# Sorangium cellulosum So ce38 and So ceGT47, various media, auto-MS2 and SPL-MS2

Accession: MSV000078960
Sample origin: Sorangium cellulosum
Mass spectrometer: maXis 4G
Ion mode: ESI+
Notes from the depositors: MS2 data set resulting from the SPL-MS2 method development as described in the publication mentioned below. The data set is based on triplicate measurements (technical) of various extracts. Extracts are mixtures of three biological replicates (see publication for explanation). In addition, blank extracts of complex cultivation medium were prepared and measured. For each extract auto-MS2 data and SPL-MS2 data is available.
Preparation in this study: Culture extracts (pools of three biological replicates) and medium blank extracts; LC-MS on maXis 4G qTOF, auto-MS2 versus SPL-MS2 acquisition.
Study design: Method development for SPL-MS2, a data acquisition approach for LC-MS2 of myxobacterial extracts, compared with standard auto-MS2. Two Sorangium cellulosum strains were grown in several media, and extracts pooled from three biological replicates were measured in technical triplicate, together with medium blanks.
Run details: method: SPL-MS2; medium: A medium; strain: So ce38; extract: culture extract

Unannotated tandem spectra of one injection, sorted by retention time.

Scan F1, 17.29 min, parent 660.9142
[617.4892,100]
[618.4927,59]
[395.2546,53]
[279.2684,42]
[297.2770,19]
[519.5101,14]
[261.2579,13]
[619.4973,12]
[263.2733,11]
[221.2274,9]
[173.0211,9]
[521.4874,9]
[280.2695,7]
[281.2829,6]
[255.2682,6]
[191.1796,6]
[650.5071,6]
[377.2463,5]
[420.2872,5]

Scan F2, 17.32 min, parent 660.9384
[617.4893,100]
[279.2675,37]
[618.4910,36]
[395.2549,31]
[619.4995,13]
[280.2719,12]
[297.2816,11]
[519.5135,9]
[281.2880,8]
[636.5294,8]
[261.2568,8]
[521.4941,8]
[223.2421,7]
[396.2576,7]
[173.0211,7]
[299.2923,6]
[377.2426,6]
[650.5129,6]
[179.1801,6]
[165.1648,5]
[193.1936,5]
[522.4982,5]
[221.2252,5]

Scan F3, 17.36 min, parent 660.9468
[617.4901,100]
[279.2677,35]
[618.4933,30]
[395.2554,23]
[261.2582,18]
[619.4965,15]
[650.5097,14]
[297.2775,13]
[173.0211,11]
[263.2715,10]
[651.5079,9]
[280.2718,9]
[235.2424,7]
[521.5009,6]
[396.2564,6]
[180.0444,6]
[155.0110,5]
[638.5396,5]

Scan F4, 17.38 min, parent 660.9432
[617.4899,100]
[279.2686,37]
[618.4921,34]
[395.2537,23]
[396.2591,16]
[223.2414,13]
[280.2725,11]
[263.2720,11]
[261.2576,10]
[377.2448,10]
[297.2787,9]
[619.4930,9]
[341.3062,9]
[281.2836,8]
[521.4857,7]
[650.5161,6]
[519.5109,6]
[221.2245,6]
[180.0443,6]
[235.2394,6]
[249.1515,6]
[173.0206,5]
[378.2483,5]
[387.2761,5]
[253.2552,5]
[381.2965,5]
[264.2778,5]
[359.3128,5]
[282.2832,4]

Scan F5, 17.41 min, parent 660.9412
[617.4898,100]
[618.4939,45]
[395.2550,43]
[279.2689,40]
[359.3145,15]
[619.4971,13]
[377.2449,13]
[396.2594,13]
[261.2572,12]
[281.2856,12]
[521.4922,11]
[263.2745,10]
[636.5313,10]
[297.2796,9]
[239.2366,9]
[173.0218,8]
[341.3035,7]
[650.5064,7]
[280.2731,7]
[262.2598,6]
[235.2443,6]
[519.5161,6]
[381.2969,6]
[566.4294,6]
[267.2697,5]
[397.2677,5]
[592.3822,5]
[221.2269,5]
[522.4910,5]

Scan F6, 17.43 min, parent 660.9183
[617.4897,100]
[395.2550,37]
[279.2689,33]
[618.4921,30]
[261.2581,17]
[173.0211,12]
[297.2802,10]
[280.2730,10]
[180.0428,8]
[519.5128,8]
[396.2596,8]
[165.1676,8]
[619.4942,7]
[263.2744,7]
[377.2464,7]
[282.2870,6]
[381.2921,6]
[521.4914,6]
[566.9367,6]
[267.2685,5]
[253.2511,5]
[636.5302,5]
[301.1394,4]
[281.2836,4]
[378.2505,4]

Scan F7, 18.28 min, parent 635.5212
[635.5214,100]
[269.2840,21]
[622.5174,9]
[623.5174,8]
[593.4888,7]
[241.2544,6]
[594.4900,5]
[383.2564,4]

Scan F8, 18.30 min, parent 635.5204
[635.5206,100]
[622.5195,15]
[269.2832,10]
[593.4896,9]
[623.5189,7]
[270.2880,4]
[495.5065,3]
[495.4742,3]
[594.4915,3]
[285.2767,3]
[383.2570,3]

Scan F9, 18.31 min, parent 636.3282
[269.2835,100]
[593.4890,61]
[383.2557,47]
[622.5140,43]
[623.5182,32]
[285.2798,26]
[594.4961,23]
[309.2768,23]
[270.2882,22]

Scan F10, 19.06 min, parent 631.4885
[631.4894,100]
[622.5161,10]
[623.5167,7]
[337.2768,6]
[269.2834,6]
[521.4900,4]

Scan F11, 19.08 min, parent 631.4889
[631.4893,100]
[622.5152,9]
[337.2724,8]
[599.5054,5]
[593.4837,4]
[576.5312,4]

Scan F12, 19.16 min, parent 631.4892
[631.4901,100]
[337.2731,25]
[599.5024,11]
[269.2837,6]
[593.4991,5]
[338.2763,5]
[367.2200,4]
[579.4790,4]
[617.5103,4]

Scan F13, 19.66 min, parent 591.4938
[591.4944,100]
[590.5172,6]

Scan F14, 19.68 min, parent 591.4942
[591.4939,100]

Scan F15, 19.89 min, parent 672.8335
[531.4754,100]
[532.4784,35]
[636.5327,20]
[637.5337,8]
[278.2477,7]
[534.4834,5]
